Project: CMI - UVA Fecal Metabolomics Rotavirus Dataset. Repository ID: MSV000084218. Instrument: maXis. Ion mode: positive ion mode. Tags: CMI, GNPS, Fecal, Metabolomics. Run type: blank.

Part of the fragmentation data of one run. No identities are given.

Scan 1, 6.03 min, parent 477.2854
mz,intensity
89.059,11
111.007,9
130.999,7
143.983,8
161.063,6
164.988,7
185.976,5
188.069,5
214.878,8
215.036,9
217.894,6
236.886,8
236.929,9
242.845,5
245.065,6
275.135,7
288.994,7
294.852,6
304.976,8
317.195,8
337.106,11
344.900,5
426.352,7
437.088,7
451.788,5
465.083,8
475.338,6
477.282,100

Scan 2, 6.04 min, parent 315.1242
mz,intensity
89.038,4
97.066,4
105.033,16
112.994,5
135.087,3
137.058,3
139.004,3
147.076,3
149.014,5
149.061,100
149.940,3
150.064,14
158.922,3
164.920,3
165.005,3
177.004,3
188.978,4
195.100,3
197.082,3
208.929,4
209.077,4
209.119,3
244.812,3
253.852,5
290.011,3
290.172,4
295.194,3
313.176,4

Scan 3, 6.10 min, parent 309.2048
mz,intensity
80.948,10
95.015,6
166.987,8
171.020,7
171.979,4
195.134,7
197.079,6
218.782,6
221.149,5
237.990,7
253.183,6
264.997,2
268.066,6
273.174,6
274.085,3
276.873,10
277.884,5
280.352,4
288.132,6
293.186,5
307.188,9
309.206,100

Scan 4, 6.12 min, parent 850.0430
mz,intensity
113.060,9
158.894,12
191.961,13
203.941,9
205.922,9
206.767,16
228.928,11
258.962,11
269.831,8
317.944,17
359.942,9
363.356,9
401.780,9
407.167,9
414.885,10
427.952,11
451.960,9
469.972,13
473.967,9
526.918,10
563.975,9
649.988,11
662.668,10
675.986,41
684.665,11
684.855,9
808.002,100
809.002,25

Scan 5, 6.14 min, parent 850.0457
mz,intensity
132.992,19
153.986,12
173.990,11
176.004,11
182.095,13
183.991,15
196.961,14
217.014,13
226.909,16
227.938,11
228.981,11
232.922,23
271.916,11
417.054,17
460.990,14
465.896,14
471.952,14
543.997,14
544.990,11
565.906,11
584.758,11
675.988,19
797.070,14
807.933,11
808.005,100
809.033,17
810.013,11
850.041,17

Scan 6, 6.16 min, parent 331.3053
mz,intensity
77.004,8
81.027,7
85.101,7
103.058,7
105.033,10
124.083,10
131.090,10
133.091,10
135.003,13
148.865,8
149.060,100
149.908,8
150.065,17
168.868,7
187.048,13
201.147,10
201.863,4
206.975,4
225.901,13
242.970,9
249.018,9
252.967,5
258.865,9
265.931,9
274.807,9
313.291,14
329.146,9
331.309,17

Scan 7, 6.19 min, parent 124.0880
mz,intensity
84.936,14
84.959,12
96.043,13
102.975,4
114.029,7
115.948,7
115.968,24
116.971,19
120.959,7
124.089,100

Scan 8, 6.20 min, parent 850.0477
mz,intensity
139.003,10
155.983,16
167.044,8
175.991,10
207.910,10
209.884,11
221.947,10
227.923,11
228.910,18
232.924,11
243.940,11
245.073,10
245.937,18
319.936,10
331.993,9
335.833,10
339.054,10
348.901,10
385.949,10
451.950,11
454.098,16
511.414,17
523.083,9
535.829,10
600.784,10
695.990,9
808.003,100
809.013,17

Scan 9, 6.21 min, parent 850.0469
mz,intensity
99.082,9
138.059,7
157.010,7
229.925,7
236.960,9
245.938,15
315.269,6
321.093,6
325.794,6
328.841,6
339.922,6
352.799,6
372.049,6
421.855,9
425.738,7
451.941,7
512.996,8
550.857,6
565.970,6
580.298,7
583.956,6
609.207,6
610.828,7
637.855,6
777.140,6
808.003,100
809.006,10
850.050,36

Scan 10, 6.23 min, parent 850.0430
mz,intensity
90.016,11
150.980,13
160.947,11
236.974,12
247.009,11
292.929,11
320.939,11
326.958,12
337.114,12
349.984,11
386.719,12
424.878,11
431.944,11
459.323,16
471.966,16
563.964,15
568.974,10
571.488,11
576.002,11
588.368,11
600.995,12
675.983,17
676.992,14
725.268,11
800.928,11
808.010,100
809.003,21
850.038,18

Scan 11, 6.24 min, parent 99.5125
mz,intensity
75.926,12
78.995,19
83.999,20
84.944,17
87.004,15
88.005,100
95.997,19
96.008,17
97.009,69
98.009,46

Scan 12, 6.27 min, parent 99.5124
mz,intensity
79.002,7
79.997,7
85.023,8
86.023,7
87.005,16
88.003,48
88.023,8
88.079,4
97.010,100
97.126,7
98.008,3
